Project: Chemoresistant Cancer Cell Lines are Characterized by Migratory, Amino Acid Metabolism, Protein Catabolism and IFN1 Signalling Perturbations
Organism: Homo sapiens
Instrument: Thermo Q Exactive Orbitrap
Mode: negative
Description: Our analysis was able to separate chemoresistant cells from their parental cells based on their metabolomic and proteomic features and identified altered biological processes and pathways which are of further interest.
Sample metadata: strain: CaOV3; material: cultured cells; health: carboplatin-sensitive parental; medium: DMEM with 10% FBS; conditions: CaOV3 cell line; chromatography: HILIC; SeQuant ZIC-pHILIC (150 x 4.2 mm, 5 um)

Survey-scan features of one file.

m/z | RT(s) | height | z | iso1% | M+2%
557.1415 | 582 | 1.3e6 | 1 | 46 | -
351.1318 | 582 | 1.2e6 | - | - | -
556.1441 | 582 | 1.2e6 | - | - | -
265.9649 | 582 | 1.1e6 | - | - | -
441.8329 | 582 | 6.2e5 | - | - | -
391.1606 | 582 | 5.9e5 | - | - | -
202.1081 | 582 | 5.8e5 | - | - | -
329.1501 | 583 | 3.3e6 | 1 | 25 | -
348.8196 | 583 | 1.4e6 | - | - | -
95.9276 | 583 | 8.7e5 | - | - | -
229.7904 | 583 | 8.4e5 | - | - | -
518.1316 | 583 | 6.8e5 | - | - | -
248.0534 | 583 | 5.9e5 | - | - | -
311.0991 | 583 | 5.7e5 | - | - | -
352.8998 | 584 | 1.5e6 | - | - | -
358.0764 | 584 | 1.1e6 | - | - | -
293.1141 | 584 | 1.0e6 | - | - | -
199.0721 | 584 | 7.2e5 | - | - | -
350.8177 | 584 | 6.5e5 | - | - | -
421.1818 | 585 | 3.4e6 | - | - | -
354.0276 | 585 | 7.3e5 | - | - | -
346.8212 | 586 | 1.3e6 | - | - | -
254.1029 | 586 | 1.1e6 | - | - | -
148.0482 | 586 | 6.5e5 | - | - | -
89.0129 | 588 | 3.6e6 | - | - | -
217.0824 | 588 | 2.3e6 | - | - | -
245.0772 | 588 | 1.9e6 | - | - | -
164.0440 | 588 | 1.6e6 | - | - | -
355.0351 | 588 | 1.5e6 | - | - | -
128.0238 | 588 | 1.4e6 | - | - | -
96.9354 | 588 | 1.2e6 | - | - | -
315.0959 | 588 | 8.3e5 | - | - | -
422.1850 | 588 | 6.7e5 | - | - | -
374.1203 | 590 | 3.8e6 | 1 | 18 | -
116.0351 | 590 | 6.1e5 | - | - | -
89.0150 | 591 | 4.3e6 | - | - | -
257.8890 | 591 | 2.4e6 | - | - | -
217.0521 | 591 | 7.2e5 | - | - | -
259.8871 | 593 | 2.1e6 | - | - | -
399.6652 | 593 | 1.4e6 | - | - | -
